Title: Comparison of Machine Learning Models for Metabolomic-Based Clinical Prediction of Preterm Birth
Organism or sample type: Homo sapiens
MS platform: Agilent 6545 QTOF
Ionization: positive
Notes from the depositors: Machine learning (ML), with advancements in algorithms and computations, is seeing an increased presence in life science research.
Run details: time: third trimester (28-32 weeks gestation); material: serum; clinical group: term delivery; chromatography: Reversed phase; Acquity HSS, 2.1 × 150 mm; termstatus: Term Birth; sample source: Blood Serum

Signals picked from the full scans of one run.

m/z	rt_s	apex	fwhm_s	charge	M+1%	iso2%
325.159	343	6.8e2	7	-	-	-
199.093	343	5.9e2	8	-	-	-
475.206	343	5.7e2	3	-	-	-
207.159	343	3.4e3	3	1	8	-
224.185	343	7.2e2	4	-	-	-
123.057	344	5.7e2	4	-	-	-
333.143	344	2.9e3	4	1	16	-
209.153	344	6.4e2	4	-	-	-
176.070	345	8.9e2	3	-	-	-
489.161	345	9.4e2	6	-	-	-
267.156	345	6.5e2	6	-	-	-
491.159	345	6.0e2	6	-	-	-
245.174	346	1.2e3	3	-	-	-
224.127	346	6.7e2	4	-	-	-
151.070	346	5.8e2	3	-	-	-
397.145	346	1.0e3	6	-	-	-
355.126	346	9.8e2	3	-	-	-
463.249	347	1.1e3	9	-	-	-
369.151	347	7.8e2	4	-	-	-
155.047	347	6.8e2	3	-	-	-
361.201	347	6.3e2	5	-	-	-
332.211	347	2.8e3	6	1	17	-
251.088	347	1.0e3	8	-	-	-
210.112	347	2.9e3	3	-	-	-
98.984	347	2.3e3	4	-	-	-
246.094	347	1.2e3	3	-	-	-
393.179	347	4.8e2	7	-	-	-
311.108	348	6.0e2	5	-	-	-
273.167	348	6.1e2	4	-	-	-
309.129	348	1.3e3	4	-	-	-
343.135	348	1.2e3	4	-	-	-
257.099	348	1.0e3	20	-	-	-
161.059	348	5.9e2	3	-	-	-
91.504	348	5.7e2	50	-	-	-
123.080	348	5.1e2	11	-	-	-
238.141	349	3.1e3	3	-	-	-
301.161	349	1.7e3	11	-	-	-
309.226	349	6.4e2	8	-	-	-
153.090	349	6.1e2	3	-	-	-
174.091	349	5.1e2	6	-	-	-
359.007	349	1.3e3	3	-	-	-
242.247	349	1.1e3	7	-	-	-
300.216	349	5.3e2	3	-	-	-
249.109	350	2.2e3	5	1	18	-
269.099	350	1.8e3	6	-	-	-
200.128	350	1.1e3	4	-	-	-
206.115	350	1.0e3	3	-	-	-
235.092	351	2.0e3	6	-	-	-
287.146	351	2.0e3	11	1	16	-
311.145	351	1.9e3	4	1	15	-
71.085	351	1.7e3	6	-	-	-
218.087	351	1.4e3	3	2	23	-
297.171	351	1.2e3	3	2	33	-
202.614	351	6.3e2	2	-	-	-
403.228	351	5.4e2	5	-	-	-
327.141	351	5.1e2	6	-	-	-
191.128	351	2.2e3	3	-	-	-
247.085	351	2.0e3	3	-	-	-
188.000	351	1.9e3	5	-	-	-
405.205	351	1.7e3	3	-	-	-
212.098	351	1.2e3	3	-	-	-
343.066	351	1.0e3	3	-	-	-
307.155	351	9.9e2	3	-	-	-
425.212	351	9.1e2	3	-	-	-
321.122	351	8.7e2	3	-	-	-
229.076	351	8.4e2	4	-	-	-
337.093	351	8.3e2	3	-	-	-
507.276	351	8.3e2	9	-	-	-
291.119	351	8.1e2	5	-	-	-
291.050	351	7.8e2	3	-	-	-
377.046	351	7.3e2	5	-	-	-
360.056	351	7.0e2	4	-	-	-
324.135	351	6.9e2	3	-	-	-
297.061	351	6.6e2	3	-	-	-
419.194	351	6.1e2	3	-	-	-
172.028	351	3.4e3	5	-	-	-
434.158	351	2.5e3	3	1	29	-
281.097	351	1.3e3	4	-	-	-
202.112	351	1.1e3	3	-	-	-
290.043	351	9.4e2	5	-	-	-
112.991	351	8.3e2	6	-	-	-
223.048	351	7.8e2	3	-	-	-
144.138	351	7.4e2	4	-	-	-
86.517	351	6.2e2	7	-	-	-
313.124	351	4.9e2	7	-	-	-
219.099	352	3.5e3	3	1	11	-
295.114	352	1.6e3	4	-	-	-
136.056	352	1.4e3	5	-	-	-
155.038	352	1.1e3	3	-	-	-
289.148	352	7.1e2	3	-	-	-
203.104	352	5.0e2	8	-	-	-
203.065	352	2.3e3	3	1	13	-
156.068	352	9.1e2	5	-	-	-
194.088	352	8.2e2	3	-	-	-
140.068	352	5.4e2	8	-	-	-
387.167	352	6.1e2	3	-	-	-
161.064	353	1.7e3	6	-	-	-
253.104	353	8.8e2	5	-	-	-
351.134	353	8.5e2	4	-	-	-
119.542	353	5.1e2	4	-	-	-
375.234	353	2.8e3	8	1	17	-
581.349	353	2.9e3	7	1	27	-
244.263	353	1.8e3	4	-	-	-
174.185	353	1.0e3	4	-	-	-
241.104	353	8.6e2	6	-	-	-
367.134	353	6.7e2	3	-	-	-
283.151	354	1.9e3	4	1	15	-
329.192	354	1.6e3	7	-	-	-
265.104	354	6.0e2	7	-	-	-
259.151	355	2.5e3	3	-	-	-
305.135	355	7.5e2	4	-	-	-
285.130	355	6.1e2	4	-	-	-
178.120	355	5.9e2	3	-	-	-
299.145	355	1.3e3	5	-	-	-
279.155	355	7.8e2	12	-	-	-
224.162	355	5.1e2	4	-	-	-
355.126	356	8.4e2	3	-	-	-
222.146	356	7.9e2	4	-	-	-
241.140	357	7.6e2	15	-	-	-
105.033	357	1.1e3	4	-	-	-
148.076	357	7.4e2	3	-	-	-
149.059	357	3.1e3	4	1	9	-
211.096	357	9.8e2	8	-	-	-
551.302	357	7.7e2	9	-	-	-
464.190	358	8.2e2	3	-	-	-
343.171	358	6.1e2	7	-	-	-
177.007	358	5.9e2	61	-	-	-
625.375	358	1.9e3	7	1	29	-
152.016	358	9.4e2	4	-	-	-
289.140	358	4.9e2	4	-	-	-
327.177	359	6.2e2	5	-	-	-
195.099	359	2.8e3	4	1	14	-
139.112	359	6.1e2	4	-	-	-
155.107	360	6.2e2	6	-	-	-
333.144	360	2.2e3	4	-	-	-
144.138	360	1.3e3	4	-	-	-
326.192	360	7.9e2	3	-	-	-
262.140	360	5.9e2	5	-	-	-
217.081	360	7.3e2	13	-	-	-
209.078	360	6.5e2	4	-	-	-
595.328	361	5.7e2	7	-	-	-
243.156	361	2.5e3	6	-	-	-
283.114	361	9.9e2	6	-	-	-
346.195	361	9.4e2	7	2	33	-
669.401	361	9.1e2	7	1	30	-
257.136	362	8.4e2	10	-	-	-
188.104	362	5.3e2	4	-	-	-
295.151	362	2.0e3	4	1	14	-
166.122	362	5.1e2	4	-	-	-
389.213	362	5.4e2	10	-	-	-
149.024	363	9.9e2	3	-	-	-
271.150	363	2.9e3	5	1	11	-
244.263	363	1.9e3	4	1	18	-
242.247	363	9.7e2	4	-	-	-
122.964	363	5.6e2	92	-	-	-
341.156	364	8.9e2	8	-	-	-
126.549	364	5.8e2	13	-	-	-
224.126	364	5.3e2	5	-	-	-
295.189	364	1.7e3	4	-	-	-
259.093	364	5.6e2	5	-	-	-
177.148	364	6.4e2	4	-	-	-
235.130	365	2.5e3	7	-	-	-
111.080	365	1.4e3	3	-	-	-
352.172	365	7.2e2	4	-	-	-
261.108	365	1.0e3	6	-	-	-
327.140	365	9.6e2	4	-	-	-
167.107	365	6.7e2	4	-	-	-
296.184	365	4.8e2	5	-	-	-
247.153	365	5.4e2	5	-	-	-
291.118	366	8.0e2	5	-	-	-
313.160	366	7.9e2	8	-	-	-
229.143	366	2.3e3	5	1	15	-
317.192	366	8.4e2	3	-	-	-
163.568	366	7.5e2	5	-	-	-
368.208	366	1.1e3	8	-	-	-
303.176	366	5.4e2	3	-	-	-
337.125	367	2.2e3	4	1	18	-
172.133	367	9.1e2	3	-	-	-
257.117	367	4.9e2	3	-	-	-
236.128	367	4.9e2	2	-	-	-
315.155	367	7.5e2	4	-	-	-
147.044	367	5.2e2	3	-	-	-
239.089	368	2.5e3	3	-	-	-
194.115	368	6.2e2	3	-	-	-
192.100	368	5.5e2	4	-	-	-
231.060	368	5.4e2	4	-	-	-
390.221	368	1.1e3	7	-	-	-
263.125	368	9.3e2	8	-	-	-
253.140	369	1.4e3	7	-	-	-
178.087	369	4.9e2	4	-	-	-
295.114	369	1.1e3	8	-	-	-
433.239	370	5.5e2	12	-	-	-
109.101	370	5.0e2	15	-	-	-
287.182	370	1.5e3	6	-	-	-
164.107	370	1.1e3	4	-	-	-
339.177	370	1.1e3	6	-	-	-
141.554	370	1.0e3	3	-	-	-
185.117	370	9.6e2	4	-	-	-
232.990	371	5.7e2	3	-	-	-
211.093	372	1.1e3	4	-	-	-
